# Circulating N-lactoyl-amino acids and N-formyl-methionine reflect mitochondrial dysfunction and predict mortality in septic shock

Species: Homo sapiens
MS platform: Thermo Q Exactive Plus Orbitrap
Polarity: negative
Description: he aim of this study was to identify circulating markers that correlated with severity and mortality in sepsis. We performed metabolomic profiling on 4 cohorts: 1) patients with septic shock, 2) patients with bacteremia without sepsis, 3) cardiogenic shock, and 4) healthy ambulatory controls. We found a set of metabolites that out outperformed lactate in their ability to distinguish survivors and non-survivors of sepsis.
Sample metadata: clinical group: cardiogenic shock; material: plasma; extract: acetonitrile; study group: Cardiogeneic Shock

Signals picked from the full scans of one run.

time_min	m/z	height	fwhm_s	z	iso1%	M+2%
3.27	419.920	1.3e5	9	-	-	-
3.27	134.047	1.3e5	27	-	-	-
3.27	167.837	1.0e5	15	-	-	-
3.27	178.038	1.0e5	11	-	-	-
3.27	169.834	9.9e4	15	-	-	-
3.27	479.876	9.2e4	10	-	-	-
3.27	178.035	8.7e4	16	-	-	-
3.27	186.077	8.5e4	18	-	-	-
3.27	307.067	8.5e4	8	-	-	-
3.27	132.045	8.3e4	13	-	-	-
3.27	168.034	7.7e4	8	-	-	-
3.27	135.971	6.8e4	18	-	-	-
3.27	238.109	6.7e4	21	-	-	-
3.29	263.064	7.1e5	14	-	-	-
3.29	209.013	5.5e5	16	-	-	-
3.29	257.151	5.1e5	12	1	13	-
3.29	71.014	4.4e5	16	-	-	-
3.29	108.902	3.3e5	49	-	-	-
3.29	181.133	2.9e5	10	-	-	-
3.29	159.030	2.8e5	33	-	-	-
3.29	142.015	2.7e5	14	-	-	-
3.29	478.318	2.5e5	10	-	-	-
3.29	211.061	2.4e5	12	-	-	-
3.29	506.995	2.3e5	13	-	-	-
3.29	180.969	1.9e5	14	-	-	-
3.29	245.140	1.5e5	15	-	-	-
3.29	183.058	1.4e5	10	-	-	-
3.29	115.004	1.3e5	22	-	-	-
3.29	357.159	1.1e5	22	-	-	-
3.29	187.025	1.1e5	13	-	-	-
3.29	219.037	9.8e4	13	-	-	-
3.29	329.153	9.6e4	14	-	-	-
3.29	431.229	9.5e4	14	-	-	-
3.29	387.166	8.2e4	12	-	-	-
3.29	136.049	7.6e4	15	-	-	-
3.29	198.077	6.3e4	10	-	-	-
3.29	262.060	5.7e4	9	-	-	-
3.31	239.093	1.1e6	12	1	11	-
3.31	96.970	9.7e5	14	-	-	-
3.31	98.025	9.5e5	7	-	-	-
3.31	443.257	7.6e5	18	1	25	30
3.31	150.887	5.5e5	14	-	-	-
3.31	152.884	5.3e5	14	-	-	-
3.31	181.042	4.1e5	12	-	-	-
3.31	98.967	3.6e5	14	-	-	-
3.31	488.193	3.6e5	13	-	-	-
3.31	270.798	3.0e5	7	-	-	-
3.31	267.135	3.0e5	14	-	-	-
3.31	279.099	2.9e5	12	-	-	-
3.31	206.046	2.3e5	13	-	-	-
3.31	293.176	2.3e5	15	-	-	-
3.31	284.775	2.0e5	9	-	-	-
3.31	567.318	1.9e5	15	-	-	-
3.31	154.881	1.9e5	13	-	-	-
3.31	208.845	1.9e5	9	-	-	-
3.31	313.120	1.8e5	14	-	-	-
3.31	181.040	1.7e5	10	-	-	-
3.31	212.840	1.5e5	7	-	-	-
3.31	160.040	1.4e5	13	-	-	-
3.31	225.065	1.4e5	8	-	-	-
3.31	326.760	1.3e5	6	-	-	-
3.31	248.096	1.3e5	12	-	-	-
3.31	149.072	1.3e5	10	-	-	-
3.31	173.057	1.2e5	16	-	-	-
3.31	359.183	1.1e5	16	-	-	-
3.31	222.968	1.1e5	19	-	-	-
3.31	311.078	1.1e5	13	-	-	-
3.31	130.957	1.0e5	20	-	-	-
3.31	208.062	9.8e4	16	-	-	-
3.31	181.037	8.4e4	9	-	-	-
3.31	301.052	8.2e4	15	-	-	-
3.31	361.151	8.2e4	16	-	-	-
3.31	182.082	8.1e4	12	-	-	-
3.31	282.778	7.7e4	10	-	-	-
3.31	625.359	7.3e4	16	-	-	-
3.31	342.078	6.8e4	7	-	-	-
3.31	389.182	6.6e4	13	-	-	-
3.31	309.101	6.5e4	10	-	-	-
3.31	215.093	6.3e4	12	-	-	-
3.33	188.093	6.8e5	14	1	10	-
3.33	221.030	6.4e5	13	-	-	-
3.33	268.801	4.5e5	8	-	-	-
3.33	258.992	3.8e5	12	-	-	-
3.33	151.040	3.6e5	30	-	-	-
3.33	195.811	3.2e5	6	-	-	-
3.33	110.899	3.0e5	16	-	-	-
3.33	210.842	2.8e5	8	-	-	-
3.33	266.804	2.5e5	8	-	-	-
3.33	265.061	2.4e5	13	-	-	-
3.33	149.025	2.3e5	8	-	-	-
3.33	230.013	2.2e5	18	-	-	-
3.33	261.087	2.1e5	7	-	-	-
3.33	231.028	2.0e5	15	-	-	-
3.33	204.030	1.8e5	14	-	-	-
3.33	383.135	1.8e5	13	-	-	-
3.33	172.098	1.7e5	10	-	-	-
3.33	405.059	1.7e5	7	-	-	-
3.33	796.960	1.5e5	15	-	-	-
3.33	180.067	1.4e5	12	-	-	-
3.33	148.991	1.3e5	20	-	-	-
3.33	158.939	1.3e5	19	-	-	-
3.33	339.109	1.3e5	9	-	-	-
3.33	275.036	1.2e5	12	-	-	-
3.33	277.090	1.2e5	9	-	-	-
3.33	286.772	1.2e5	7	-	-	-
3.33	271.041	1.2e5	10	-	-	-
3.33	623.343	1.2e5	14	-	-	-
3.33	220.061	1.1e5	9	-	-	-
3.33	526.248	1.1e5	12	-	-	-
3.33	122.976	1.0e5	14	-	-	-
3.33	326.088	9.8e4	7	-	-	-
3.33	291.084	9.5e4	6	-	-	-
3.33	328.757	9.4e4	7	-	-	-
3.33	398.105	8.7e4	15	-	-	-
3.33	495.297	8.6e4	16	-	-	-
3.33	487.923	8.5e4	8	-	-	-
3.33	200.986	7.9e4	12	-	-	-
3.33	259.040	7.3e4	10	-	-	-
3.33	257.176	7.3e4	9	-	-	-
3.33	277.096	7.1e4	14	-	-	-
3.33	123.902	6.9e4	19	-	-	-
3.33	373.153	6.8e4	12	-	-	-
3.33	317.116	6.4e4	5	-	-	-
3.33	445.208	6.2e4	8	-	-	-
3.33	176.961	6.0e4	8	-	-	-
3.33	94.030	6.0e4	19	-	-	-
3.33	481.219	5.7e4	13	-	-	-
3.33	385.151	5.3e4	11	-	-	-
3.33	204.051	5.2e4	7	-	-	-
3.33	109.029	5.0e4	11	-	-	-
3.35	190.054	9.0e5	12	1	10	-
3.35	197.808	3.7e5	5	-	-	-
3.35	200.035	3.4e5	7	-	-	-
3.35	134.037	3.2e5	13	-	-	-
3.35	671.063	2.6e5	19	1	33	-
3.35	249.088	2.1e5	16	1	29	-
3.35	174.964	2.0e5	8	-	-	-
3.35	173.039	1.4e5	16	-	-	-
3.35	439.161	1.2e5	15	-	-	-
3.35	433.236	1.2e5	10	-	-	-
3.35	371.105	1.2e5	15	-	-	-
3.35	202.032	1.1e5	7	-	-	-
3.35	240.028	9.2e4	12	-	-	-
3.35	321.001	8.5e4	5	-	-	-
3.35	186.114	8.0e4	9	-	-	-
3.35	214.997	7.4e4	15	-	-	-
3.35	412.217	5.7e4	7	-	-	-
3.35	123.045	4.8e4	11	-	-	-
3.37	179.046	4.4e5	12	-	-	-
3.37	220.971	3.1e5	14	-	-	-
3.37	315.042	3.0e5	13	-	-	-
3.37	119.050	2.3e5	12	-	-	-
3.37	367.055	1.9e5	9	-	-	-
3.37	276.978	1.6e5	8	-	-	-
3.37	254.939	1.5e5	20	-	-	-
3.37	381.050	1.4e5	20	-	-	-
3.37	386.065	1.4e5	12	-	-	-
3.37	348.089	1.1e5	8	-	-	-
3.37	171.052	1.1e5	6	-	-	-
3.37	381.120	7.7e4	15	-	-	-
3.37	165.030	6.9e4	5	-	-	-
3.37	136.053	6.6e4	13	-	-	-
3.37	351.039	6.3e4	8	-	-	-
3.39	208.935	5.1e5	12	-	-	-
3.39	323.054	5.0e5	8	1	17	37
3.39	346.093	4.1e5	9	-	-	-
3.39	310.116	3.4e5	8	-	-	-
3.39	252.942	3.1e5	20	-	-	-
3.39	210.932	2.0e5	11	-	-	-
3.39	312.909	1.4e5	18	-	-	-
3.39	329.923	9.3e4	6	-	-	-
3.39	234.931	9.0e4	19	-	-	-
3.41	330.919	3.5e5	14	1	20	36
3.41	253.019	1.5e5	11	-	-	-
3.41	155.046	1.2e5	23	-	-	-
3.41	70.265	8.5e4	8	-	-	-
3.41	284.049	7.6e4	6	-	-	-
3.41	276.932	7.0e4	18	-	-	-
3.41	331.078	6.9e4	6	-	-	-
3.41	250.982	6.4e4	13	-	-	-
3.41	369.052	6.0e4	6	-	-	-
3.42	185.022	6.6e5	12	1	6	28
3.42	367.966	5.6e5	8	-	-	-
3.42	736.939	2.2e5	13	1	24	-
3.42	197.032	1.8e5	9	-	-	-
3.42	385.028	1.5e5	8	-	-	-
3.42	276.055	1.3e5	8	-	-	-
3.42	281.213	1.2e5	9	-	-	-
3.42	368.468	1.2e5	8	-	-	-
3.42	280.902	9.0e4	7	-	-	-
3.42	387.025	6.4e4	6	-	-	-
3.42	314.906	6.1e4	14	-	-	-
3.42	583.257	4.9e4	6	-	-	-
3.44	97.005	4.5e5	10	-	-	-
3.44	135.031	1.4e5	4	-	-	-
3.44	337.168	1.1e5	13	-	-	-
3.44	158.119	5.5e4	5	-	-	-
3.46	114.031	8.0e5	10	-	-	-
3.46	193.013	5.1e5	8	-	-	-
3.46	137.036	4.4e5	19	-	-	-
3.46	195.011	1.9e5	8	-	-	-
3.46	158.034	1.3e5	8	-	-	-
3.46	172.958	7.8e4	18	-	-	-
3.46	140.010	7.2e4	8	-	-	-
3.46	257.925	5.8e4	16	-	-	-
3.48	293.055	5.0e5	10	1	11	34
3.48	257.078	4.3e5	10	1	12	-
3.48	248.024	2.4e5	11	-	-	-
3.48	258.921	2.1e5	20	-	-	-
3.48	199.954	7.9e4	19	-	-	-
3.48	259.921	4.8e4	14	-	-	-
3.50	197.958	1.5e5	25	-	-	-
3.50	331.684	5.3e4	10	-	-	-
3.55	619.289	8.3e5	6	1	30	10
3.55	597.305	2.1e5	6	1	31	-
3.55	599.321	1.6e5	6	1	34	-
3.55	430.965	1.1e5	9	-	-	-
3.55	337.683	6.4e4	10	-	-	-
3.55	356.175	4.9e4	11	-	-	-
3.57	198.954	6.7e5	23	-	-	-
3.57	595.289	3.2e5	6	1	31	-
3.57	332.077	1.2e5	9	-	-	-
3.57	324.676	1.2e5	9	2	37	-
3.57	334.915	9.7e4	7	-	-	-
3.57	318.676	5.0e4	7	-	-	-
3.59	505.033	3.0e5	6	1	20	29
3.59	330.676	1.1e5	10	2	48	-
3.59	278.055	1.1e5	9	-	-	-
3.59	287.091	6.4e4	9	-	-	-
3.59	380.533	5.5e4	6	-	-	-
3.59	311.668	5.1e4	7	-	-	-
3.61	180.053	1.0e6	8	1	5	-
3.61	160.842	9.6e5	5	-	-	-
3.61	197.808	5.4e5	5	-	-	-
3.61	262.621	4.3e5	10	-	-	-
3.61	156.067	2.0e5	23	-	-	-
3.61	526.248	1.4e5	11	1	35	-
3.61	317.668	1.3e5	13	-	-	-
3.61	195.114	9.2e4	9	-	-	-
3.61	216.030	8.0e4	7	-	-	-
3.61	355.143	6.3e4	5	-	-	-
3.61	465.249	4.9e4	17	-	-	-
3.63	319.166	1.9e5	6	-	-	-
3.63	631.327	1.2e5	5	-	-	-
3.63	352.993	1.1e5	6	-	-	-
3.63	595.349	1.0e5	5	-	-	-
3.63	293.066	9.7e4	7	-	-	-
3.65	252.088	6.2e5	7	-	-	-
3.65	350.088	3.3e5	23	-	-	-
3.65	167.035	3.2e5	13	-	-	-
3.65	264.626	1.8e5	7	-	-	-
3.65	323.668	1.6e5	11	-	-	-
3.65	215.033	1.6e5	14	-	-	-
3.65	193.979	1.5e5	26	-	-	-
3.65	384.185	1.3e5	6	-	-	-
3.65	304.660	1.2e5	7	-	-	-
3.65	516.098	7.1e4	5	-	-	-
3.65	550.246	6.3e4	5	-	-	-
3.65	337.099	4.8e4	5	-	-	-
3.67	168.030	1.1e6	6	1	9	-
3.67	199.038	7.5e5	19	1	7	-
3.67	611.380	5.7e5	8	1	38	-
3.67	72.943	5.7e5	24	-	-	-
3.67	70.946	5.6e5	23	-	-	-
3.67	462.177	5.3e5	10	1	24	-
3.67	87.973	3.3e5	24	-	-	-
3.67	89.970	2.1e5	23	-	-	-
3.67	195.976	1.7e5	23	-	-	-
3.67	335.102	1.5e5	11	-	-	-
3.67	651.340	1.5e5	7	-	-	-
3.67	462.287	1.4e5	6	-	-	-
3.67	123.949	1.2e5	20	-	-	-
3.67	197.973	8.9e4	20	-	-	-
3.67	371.097	7.2e4	5	-	-	-
3.67	838.005	6.8e4	6	-	-	-
3.67	269.212	6.7e4	19	-	-	-
3.69	264.101	6.3e5	6	-	-	-
3.69	302.115	6.2e5	6	-	-	-
3.69	128.035	5.8e5	8	-	-	-
3.69	127.051	4.8e5	7	-	-	-
3.69	112.999	4.8e5	14	-	-	-
3.69	126.031	4.7e5	16	-	-	-
3.69	142.973	4.1e5	23	-	-	-
3.69	150.056	3.6e5	12	-	-	-
3.69	140.976	3.3e5	24	-	-	-
3.69	288.779	3.1e5	12	-	-	-
3.69	139.985	3.0e5	11	-	-	-
3.69	165.023	2.9e5	13	-	-	-
3.69	429.241	2.9e5	8	-	-	-
3.69	335.152	2.8e5	6	-	-	-
3.69	94.981	2.8e5	4	-	-	-
3.69	98.036	2.2e5	11	-	-	-
3.69	359.135	2.0e5	12	-	-	-
3.69	187.098	1.9e5	13	-	-	-
3.69	257.176	1.9e5	6	-	-	-
3.69	159.066	1.8e5	12	-	-	-
3.69	258.992	1.7e5	15	-	-	-
3.69	245.093	1.6e5	4	-	-	-
3.69	164.072	1.5e5	5	-	-	-
3.69	108.030	1.4e5	8	-	-	-
3.69	326.088	1.4e5	5	-	-	-
3.69	437.955	1.2e5	7	-	-	-
3.69	138.056	1.1e5	8	-	-	-
3.69	125.946	1.0e5	19	-	-	-
3.69	290.776	8.8e4	12	-	-	-
3.71	78.986	9.5e5	6	-	-	-
3.71	112.986	9.3e5	14	-	-	-
3.71	337.168	8.6e5	6	2	38	-
3.71	158.082	6.8e5	6	-	-	-
3.71	116.035	5.8e5	12	-	-	-
3.71	131.035	5.6e5	17	-	-	-
3.71	145.051	5.1e5	8	-	-	-
3.71	144.067	4.2e5	6	-	-	-
3.71	261.008	4.2e5	7	-	-	-
3.71	296.617	4.2e5	7	2	41	-
3.71	217.035	3.7e5	6	-	-	-
3.71	201.113	3.4e5	7	-	-	-
3.71	297.062	3.1e5	7	-	-	-
3.71	281.249	2.7e5	17	-	-	-
3.71	279.233	2.6e5	17	-	-	-
3.71	240.984	2.6e5	5	-	-	-
3.71	173.082	2.5e5	7	-	-	-
3.71	105.019	2.5e5	11	-	-	-
3.71	481.245	2.4e5	7	-	-	-
3.71	174.077	2.4e5	6	-	-	-
3.71	375.963	2.4e5	11	-	-	-
3.71	119.045	2.2e5	12	-	-	-
3.71	245.012	2.2e5	5	-	-	-
3.71	127.015	2.1e5	24	-	-	-
3.71	286.617	1.9e5	8	-	-	-
3.71	130.051	1.7e5	15	-	-	-
3.71	242.997	1.4e5	7	-	-	-
3.71	313.067	1.4e5	6	-	-	-
3.71	248.096	1.3e5	5	-	-	-
3.71	112.015	1.3e5	19	-	-	-
3.71	348.676	1.3e5	5	-	-	-
3.71	252.099	1.2e5	13	-	-	-
3.71	123.049	1.2e5	10	-	-	-
3.71	168.014	9.4e4	4	-	-	-
3.71	317.115	8.8e4	5	-	-	-
3.71	157.051	8.3e4	20	-	-	-
3.71	138.020	8.0e4	7	-	-	-
3.73	145.014	9.1e5	6	-	-	-
3.73	221.111	8.1e5	6	-	-	-
3.73	252.063	7.5e5	5	-	-	-
3.73	105.053	7.3e5	5	-	-	-
3.73	129.036	7.1e5	6	-	-	-
3.73	144.030	6.7e5	6	-	-	-
3.73	275.095	6.3e5	6	-	-	-
3.73	129.056	6.1e5	24	-	-	-
3.73	106.981	6.1e5	5	-	-	-
3.73	93.997	6.0e5	5	-	-	-
3.73	183.139	5.9e5	6	-	-	-
3.73	125.991	5.9e5	5	-	-	-
3.73	152.002	5.2e5	5	-	-	-
3.73	88.004	4.7e5	15	-	-	-
3.73	143.035	4.5e5	6	-	-	-
3.73	255.160	4.3e5	7	-	-	-
3.73	273.008	4.3e5	8	-	-	-
3.73	142.051	4.2e5	13	-	-	-
3.73	196.047	4.1e5	5	-	-	-
3.73	134.013	4.1e5	11	-	-	-
3.73	99.045	3.9e5	5	-	-	-
3.73	77.016	3.8e5	17	-	-	-
3.73	85.030	3.8e5	22	-	-	-
3.73	161.082	3.0e5	5	-	-	-
3.73	172.062	2.8e5	7	-	-	-
3.73	408.097	2.8e5	5	-	-	-
3.73	72.993	2.8e5	19	-	-	-
3.73	217.086	2.6e5	5	-	-	-
3.73	188.093	2.6e5	6	-	-	-
3.73	189.004	2.4e5	9	-	-	-
3.73	278.113	2.3e5	5	-	-	-
3.73	186.114	2.1e5	5	-	-	-
3.73	123.056	1.9e5	6	-	-	-
3.73	181.017	1.9e5	7	-	-	-
3.73	208.062	1.7e5	9	-	-	-
3.73	136.010	1.7e5	9	-	-	-
3.73	128.040	1.4e5	5	-	-	-
3.73	295.051	1.4e5	6	-	-	-
3.73	259.130	1.4e5	7	-	-	-
3.73	251.021	1.3e5	6	-	-	-
3.73	411.203	1.3e5	5	-	-	-
3.73	185.082	1.3e5	6	-	-	-
3.73	319.059	1.2e5	7	-	-	-
3.73	305.151	1.2e5	6	-	-	-
3.73	253.218	9.7e4	8	-	-	-
3.73	171.066	8.8e4	6	-	-	-
3.75	234.081	9.2e5	7	-	-	-
3.75	158.046	6.0e5	6	-	-	-
3.75	115.040	5.7e5	22	-	-	-
3.75	182.950	4.1e5	7	-	-	-
3.75	177.023	3.6e5	18	-	-	-
3.75	306.070	3.0e5	6	-	-	-
3.75	249.061	2.8e5	7	-	-	-
3.75	310.086	2.8e5	6	-	-	-
3.75	201.035	2.8e5	20	-	-	-
3.75	256.237	2.2e5	27	-	-	-
3.75	112.040	2.1e5	9	-	-	-
3.75	196.033	2.0e5	7	-	-	-
